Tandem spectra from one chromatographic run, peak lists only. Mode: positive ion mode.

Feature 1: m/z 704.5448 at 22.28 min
[164.0651,100], [563.5838,28], [686.6549,10]

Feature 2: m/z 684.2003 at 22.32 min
[147.0651,14], [149.0444,15], [207.0317,14], [221.0836,39], [223.0630,5], [225.0422,14],
[239.0939,7], [266.9980,11], [281.0499,17], [285.0086,10], [299.0605,5], [341.0166,100],
[355.0688,55], [359.0272,39], [400.9832,12], [429.0870,32], [474.9997,6]

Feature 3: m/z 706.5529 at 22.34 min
[164.0516,100], [165.0318,30], [688.8118,4]

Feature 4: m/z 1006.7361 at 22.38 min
[359.1682,13], [511.2766,16], [619.6729,26], [727.4008,31], [728.2928,100], [768.4859,15],
[946.8932,30], [947.8384,13], [958.1877,16], [961.1440,16], [967.3956,15], [969.9393,14],
[975.1140,43], [976.1214,66], [977.1902,30], [985.8467,13], [987.8425,28], [988.8694,85]

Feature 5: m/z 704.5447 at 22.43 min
[164.0300,100], [165.0844,5], [563.6072,22]

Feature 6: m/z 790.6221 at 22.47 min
[183.9581,100], [184.9572,19], [185.9924,6], [772.7406,41]

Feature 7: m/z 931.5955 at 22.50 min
[593.2756,52], [621.2722,20], [652.2869,40], [653.2953,100], [931.5919,28]

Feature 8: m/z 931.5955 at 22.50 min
[593.3245,24], [652.3589,9], [653.3234,100], [654.2955,9], [857.5869,13], [871.5867,5],
[899.5247,14]

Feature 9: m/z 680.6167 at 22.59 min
[95.0849,6], [121.0644,5], [121.1006,5], [243.2098,7], [260.2366,16], [261.2205,19],
[262.2523,26], [263.2362,7], [278.2470,30], [280.2625,29], [296.2576,15], [298.2733,18],
[384.3826,8], [539.4848,7], [626.5852,9], [644.5953,21], [662.6058,90], [680.6099,100]

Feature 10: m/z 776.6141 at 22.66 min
[184.0158,100], [327.2311,8], [406.3163,6], [579.6379,10], [757.7014,7], [758.6853,21]

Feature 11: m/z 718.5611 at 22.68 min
[163.9948,51], [577.5778,100], [699.7114,4], [700.7310,10]

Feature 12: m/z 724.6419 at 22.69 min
[380.3940,6], [486.5344,9], [488.5354,100], [489.5137,12], [706.7520,6]

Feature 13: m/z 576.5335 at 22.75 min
[236.2501,5], [263.2644,4], [270.3011,10], [295.2626,13], [306.3094,42], [307.2845,11],
[313.3502,5], [319.2857,8], [320.3035,4], [324.2811,100], [338.3252,18], [557.6670,14],
[558.5997,54], [559.5788,7]

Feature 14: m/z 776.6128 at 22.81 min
[184.0140,100], [757.7519,7], [758.7346,30]

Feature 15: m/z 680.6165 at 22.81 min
[95.0850,6], [121.1007,3], [155.1427,5], [243.2100,4], [260.2365,13], [261.2206,17],
[278.2469,34], [279.2312,6], [296.2577,23], [314.2680,10], [384.3827,8], [468.4027,4],
[525.4697,5], [626.5858,6], [644.5958,10], [661.5936,4], [662.6060,66], [680.6118,100]

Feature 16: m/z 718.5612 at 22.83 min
[163.9968,32], [577.5833,100], [699.7128,10], [700.6678,16]

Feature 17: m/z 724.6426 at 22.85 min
[486.4818,4], [488.4688,100], [489.4521,14], [666.6912,4], [705.7408,8], [706.6821,22]

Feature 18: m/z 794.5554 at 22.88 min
[164.0491,100], [516.4439,5], [614.6998,10], [631.5396,5], [632.6814,5], [692.5578,6],
[758.8359,6], [776.7308,96]

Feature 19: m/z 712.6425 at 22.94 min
[460.4968,10], [474.5274,7], [488.5048,100], [489.4772,11]

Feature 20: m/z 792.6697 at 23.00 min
[482.4478,26], [500.4418,53], [510.4619,23], [528.4735,100]

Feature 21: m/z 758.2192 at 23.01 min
[147.0653,26], [149.0445,35], [207.0319,14], [221.0839,44], [225.0424,15], [239.0941,8],
[266.9985,8], [281.0503,100], [285.0087,6], [299.0609,37], [326.9650,14], [341.0169,69],
[344.9755,8], [355.0692,39], [359.0274,27], [415.0356,46], [429.0875,15], [475.0020,5]

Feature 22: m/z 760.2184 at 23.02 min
[147.0653,38], [149.0445,50], [184.0728,30], [221.0837,48], [281.0502,100], [282.0506,37],
[283.0475,49], [299.0608,36], [341.0167,56], [342.0170,30], [343.0146,46], [355.0691,26],
[357.0667,27], [359.0273,21], [361.0252,19], [415.0352,28], [416.0356,20], [417.0339,39]

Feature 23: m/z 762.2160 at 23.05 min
[147.0651,19], [149.0444,23], [184.0728,100], [221.0838,21], [223.0800,12], [281.0501,31],
[282.0504,23], [283.0474,42], [284.0480,12], [299.0604,10], [301.0582,15], [341.0165,13],
[342.0175,11], [343.0143,29], [344.0148,10], [357.0664,14], [361.0248,12], [417.0331,15]

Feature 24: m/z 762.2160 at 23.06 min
[184.0107,49], [281.0272,55], [282.0013,45], [283.0187,79], [284.0041,24], [285.0042,15],
[343.0249,21], [357.0726,17], [429.1347,16], [430.0850,22], [431.1203,62], [432.0656,38],
[433.1136,44], [504.1384,23], [505.1277,85], [506.1238,60], [507.0750,100], [744.9406,25]

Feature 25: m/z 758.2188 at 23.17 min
[147.0653,28], [149.0445,34], [207.0319,12], [221.0838,44], [225.0424,14], [239.0944,8],
[266.9985,7], [281.0502,100], [285.0088,6], [299.0609,38], [326.9651,13], [341.0169,73],
[344.9757,9], [355.0691,39], [359.0274,28], [415.0355,47], [429.0873,15], [475.0025,5]

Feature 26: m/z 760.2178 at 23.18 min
[147.0653,38], [149.0444,45], [184.0727,21], [221.0837,53], [225.0424,17], [281.0503,100],
[282.0505,36], [283.0471,46], [299.0608,36], [301.0580,18], [341.0167,51], [342.0165,23],
[343.0146,39], [355.0689,28], [357.0665,22], [359.0271,22], [415.0359,21], [417.0337,38]

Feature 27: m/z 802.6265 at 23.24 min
[184.0283,100], [640.6834,26], [784.8478,12]

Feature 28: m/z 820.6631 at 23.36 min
[259.1932,5], [276.2007,5], [478.4181,6], [640.6368,100], [642.6489,14], [658.6056,33],
[802.7424,11]

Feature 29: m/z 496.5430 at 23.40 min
[212.2346,14], [240.2517,48], [268.2705,100], [296.3141,62], [300.3450,6], [311.3374,7],
[440.2598,12]

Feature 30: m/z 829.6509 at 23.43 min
[184.0728,100], [185.0766,10], [411.3608,8], [429.3716,9], [517.2579,7], [534.2626,9],
[535.2690,22], [550.2567,4], [551.2641,17]

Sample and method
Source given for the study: soil microbial community
MS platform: LTQ Orbitrap Velos Pro
Method: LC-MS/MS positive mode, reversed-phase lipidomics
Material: arid grassland soil
Treatment: dry soil, no rewetting
Time: 0 min after wet-up
Dataset: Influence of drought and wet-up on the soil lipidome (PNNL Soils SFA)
